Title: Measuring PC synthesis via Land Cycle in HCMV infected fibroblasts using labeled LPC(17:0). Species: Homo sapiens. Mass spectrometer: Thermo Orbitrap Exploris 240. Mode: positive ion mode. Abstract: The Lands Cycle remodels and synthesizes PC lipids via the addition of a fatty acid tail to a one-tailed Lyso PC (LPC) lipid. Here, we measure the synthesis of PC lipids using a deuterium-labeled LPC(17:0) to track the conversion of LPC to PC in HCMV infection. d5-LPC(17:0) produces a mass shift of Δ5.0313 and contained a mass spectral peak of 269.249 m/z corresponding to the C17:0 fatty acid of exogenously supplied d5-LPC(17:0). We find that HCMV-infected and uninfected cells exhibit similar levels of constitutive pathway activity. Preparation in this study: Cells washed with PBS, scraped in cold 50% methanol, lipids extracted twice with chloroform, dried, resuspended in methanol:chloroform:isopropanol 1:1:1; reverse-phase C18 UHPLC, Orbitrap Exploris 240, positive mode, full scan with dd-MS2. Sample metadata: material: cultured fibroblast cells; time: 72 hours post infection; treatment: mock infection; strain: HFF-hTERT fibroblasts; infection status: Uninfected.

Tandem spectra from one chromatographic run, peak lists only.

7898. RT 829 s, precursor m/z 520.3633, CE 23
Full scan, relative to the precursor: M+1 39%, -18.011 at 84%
(66.914 85)
(128.059 88)
(157.108 100)
(214.066 92)
(241.812 85)
(401.757 91)

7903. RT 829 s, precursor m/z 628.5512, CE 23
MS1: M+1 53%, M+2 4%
(68.326 87)
(83.270 100)
(104.422 91)
(123.335 88)
(251.439 98)

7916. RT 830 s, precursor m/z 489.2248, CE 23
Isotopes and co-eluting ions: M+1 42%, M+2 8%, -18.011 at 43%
(73.938 1)
(88.086 1)
(224.861 1)
(373.916 1)
(377.189 1)
(400.987 1)
(418.997 1)
(433.250 3)
(448.669 1)
(489.225 100)

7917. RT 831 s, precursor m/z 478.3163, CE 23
(207.776 100)
(219.007 94)
(389.362 80)
(426.936 87)

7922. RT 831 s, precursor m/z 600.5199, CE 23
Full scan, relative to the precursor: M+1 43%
(143.043 69)
(161.023 71)
(166.907 75)
(275.931 84)
(386.264 85)
(415.254 100)

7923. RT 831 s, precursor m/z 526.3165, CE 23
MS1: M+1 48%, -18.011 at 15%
(133.086 35)
(178.897 27)
(209.118 26)
(327.200 37)
(441.224 100)

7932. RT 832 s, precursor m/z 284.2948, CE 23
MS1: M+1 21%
(284.295 100)

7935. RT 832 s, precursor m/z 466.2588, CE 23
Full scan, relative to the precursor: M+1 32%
(80.915 100)
(144.969 83)
(150.921 95)
(162.001 94)
(302.072 92)

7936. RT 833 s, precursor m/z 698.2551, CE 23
(102.128 100)
(125.051 28)
(146.188 30)
(157.844 29)
(239.095 66)
(295.103 75)
(369.123 57)
(397.333 29)
(453.394 33)
(458.501 31)
(509.458 51)
(537.486 36)
(653.342 27)

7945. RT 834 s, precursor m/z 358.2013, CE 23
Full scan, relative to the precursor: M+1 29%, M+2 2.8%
(130.152 38)
(358.202 100)

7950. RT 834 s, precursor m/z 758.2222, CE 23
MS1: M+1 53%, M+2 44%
(97.961 4)
(122.875 3)
(141.927 3)
(149.045 9)
(155.822 4)
(167.055 7)
(184.074 5)
(221.085 13)
(225.043 8)
(239.095 24)
(262.972 4)
(281.051 34)
(295.104 10)
(299.062 100)
(341.018 11)
(355.070 47)
(359.028 41)
(381.705 4)
(406.780 3)
(415.037 46)
(429.089 60)
(503.107 58)
(758.222 7)

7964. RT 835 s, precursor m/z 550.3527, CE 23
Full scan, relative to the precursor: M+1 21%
(86.074 100)
(99.898 72)
(165.857 81)
(391.078 74)
(408.485 76)
(475.548 88)

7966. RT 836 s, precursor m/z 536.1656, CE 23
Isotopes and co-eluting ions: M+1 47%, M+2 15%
(85.924 45)
(281.051 39)
(293.854 35)
(299.062 100)
(359.029 40)
(402.456 36)
(415.039 48)
(472.530 35)
(503.105 56)

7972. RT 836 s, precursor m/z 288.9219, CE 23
(74.097 39)
(90.977 79)
(96.007 39)
(125.853 35)
(202.066 71)
(220.935 100)
(265.184 41)

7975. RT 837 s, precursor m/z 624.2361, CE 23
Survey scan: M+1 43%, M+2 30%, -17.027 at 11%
(112.893 78)
(118.932 76)
(151.805 75)
(186.173 86)
(224.795 66)
(236.009 71)
(295.104 100)

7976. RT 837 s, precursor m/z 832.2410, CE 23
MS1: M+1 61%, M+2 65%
(205.132 6)
(221.084 12)
(239.096 19)
(281.051 12)
(299.063 25)
(302.003 6)
(315.187 6)
(355.070 100)
(415.037 15)
(429.090 15)
(431.290 7)
(630.724 7)
(685.157 6)

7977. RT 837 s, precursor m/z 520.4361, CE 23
(88.979 92)
(127.976 98)
(152.873 96)
(390.374 100)

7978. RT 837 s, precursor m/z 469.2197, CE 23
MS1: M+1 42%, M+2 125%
(63.091 5)
(149.112 4)
(165.068 4)
(284.332 4)
(380.717 4)
(436.029 4)
(469.219 100)

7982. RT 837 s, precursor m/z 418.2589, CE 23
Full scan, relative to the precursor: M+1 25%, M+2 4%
(50.001 100)
(51.050 89)

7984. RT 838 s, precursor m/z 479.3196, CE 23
(71.086 100)
(156.112 87)
(184.889 90)
(201.805 95)
(232.945 82)
(356.960 89)
(362.295 85)

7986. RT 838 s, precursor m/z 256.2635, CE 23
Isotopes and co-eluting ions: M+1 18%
(256.263 100)

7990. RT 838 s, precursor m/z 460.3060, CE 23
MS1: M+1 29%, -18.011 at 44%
(58.948 100)
(60.916 90)
(62.973 81)
(71.079 81)
(119.139 91)
(218.103 92)
(396.915 86)
(398.241 83)

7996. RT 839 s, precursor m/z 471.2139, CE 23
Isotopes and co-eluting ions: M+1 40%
(91.870 3)
(108.005 3)
(116.028 3)
(237.133 5)
(317.050 3)
(354.671 3)
(405.320 5)
(471.214 100)

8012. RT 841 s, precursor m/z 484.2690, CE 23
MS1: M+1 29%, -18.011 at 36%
(107.967 14)
(133.086 8)
(258.150 7)
(381.098 7)
(399.178 36)
(467.358 6)
(484.275 100)

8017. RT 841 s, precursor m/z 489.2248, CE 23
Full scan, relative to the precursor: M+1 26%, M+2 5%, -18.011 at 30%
(77.979 1)
(176.800 1)
(206.872 1)
(243.848 1)
(377.189 2)
(400.023 1)
(418.996 1)
(433.250 2)
(489.225 100)

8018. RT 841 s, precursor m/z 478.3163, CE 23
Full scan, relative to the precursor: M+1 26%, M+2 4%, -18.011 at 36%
(75.082 82)
(153.015 100)
(261.979 92)
(295.043 77)
(388.436 82)
(398.969 87)

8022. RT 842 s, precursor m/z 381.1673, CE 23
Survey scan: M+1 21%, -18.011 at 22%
(278.779 1)
(381.167 100)

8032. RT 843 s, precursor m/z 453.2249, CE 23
(50.958 4)
(81.070 5)
(99.858 4)
(155.143 5)
(251.173 4)
(411.049 4)
(453.224 100)

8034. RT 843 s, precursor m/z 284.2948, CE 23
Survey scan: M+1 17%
(284.295 100)

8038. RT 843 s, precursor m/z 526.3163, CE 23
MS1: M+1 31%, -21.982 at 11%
(59.999 25)
(66.927 30)
(117.053 27)
(199.825 25)
(242.923 29)
(250.187 24)
(327.201 55)
(365.001 25)
(441.224 100)

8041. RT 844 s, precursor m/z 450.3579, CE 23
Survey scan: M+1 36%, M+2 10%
(80.881 77)
(173.129 84)
(184.166 90)
(207.849 91)
(351.339 100)

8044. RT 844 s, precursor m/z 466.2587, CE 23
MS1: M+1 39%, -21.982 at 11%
(80.027 92)
(121.856 80)
(261.046 91)
(448.147 90)
(457.840 100)

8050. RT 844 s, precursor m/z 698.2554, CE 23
(89.941 21)
(102.128 100)
(124.982 20)
(221.084 46)
(225.042 26)
(239.096 43)
(295.104 34)
(298.197 25)
(305.023 19)
(369.120 44)
(397.330 34)
(436.498 22)
(461.337 21)
(509.456 59)
(537.487 39)
(647.851 21)

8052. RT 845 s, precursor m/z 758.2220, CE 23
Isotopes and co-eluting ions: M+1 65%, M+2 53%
(143.143 3)
(149.045 10)
(167.055 10)
(184.074 6)
(221.085 14)
(225.043 10)
(239.095 17)
(281.051 29)
(295.104 10)
(299.062 100)
(328.705 4)
(341.018 9)
(355.070 49)
(359.028 35)
(369.121 3)
(386.249 4)
(395.782 3)
(415.037 40)
(429.089 55)
(503.107 58)
(758.224 9)

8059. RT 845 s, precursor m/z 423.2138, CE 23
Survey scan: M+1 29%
(89.060 3)
(89.931 1)
(133.085 1)
(135.954 1)
(141.040 1)
(141.825 1)
(176.070 1)
(238.847 1)
(325.855 1)
(423.214 100)

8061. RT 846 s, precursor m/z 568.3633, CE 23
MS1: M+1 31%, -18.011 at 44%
(61.006 66)
(67.022 70)
(76.881 76)
(84.988 71)
(156.130 70)
(264.301 93)
(304.071 78)
(483.273 100)

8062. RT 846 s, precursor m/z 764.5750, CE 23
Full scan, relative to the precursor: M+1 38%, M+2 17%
(81.073 5)
(102.128 100)
(108.147 5)
(150.180 5)
(215.854 6)
(417.776 6)
(531.041 6)
(583.980 5)
(607.391 17)
(663.453 22)
(699.340 5)

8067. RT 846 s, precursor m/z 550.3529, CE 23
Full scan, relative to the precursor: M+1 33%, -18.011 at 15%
(71.923 100)
(155.071 99)
(170.943 100)
(437.529 94)

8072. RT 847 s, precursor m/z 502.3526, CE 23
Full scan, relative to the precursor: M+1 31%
(55.008 22)
(63.956 24)
(82.878 22)
(198.034 25)
(281.053 29)
(299.062 100)
(394.835 24)
(415.037 63)

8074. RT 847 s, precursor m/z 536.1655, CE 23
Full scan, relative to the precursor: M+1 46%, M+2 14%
(99.015 23)
(202.089 45)
(281.051 26)
(299.062 100)
(503.109 38)
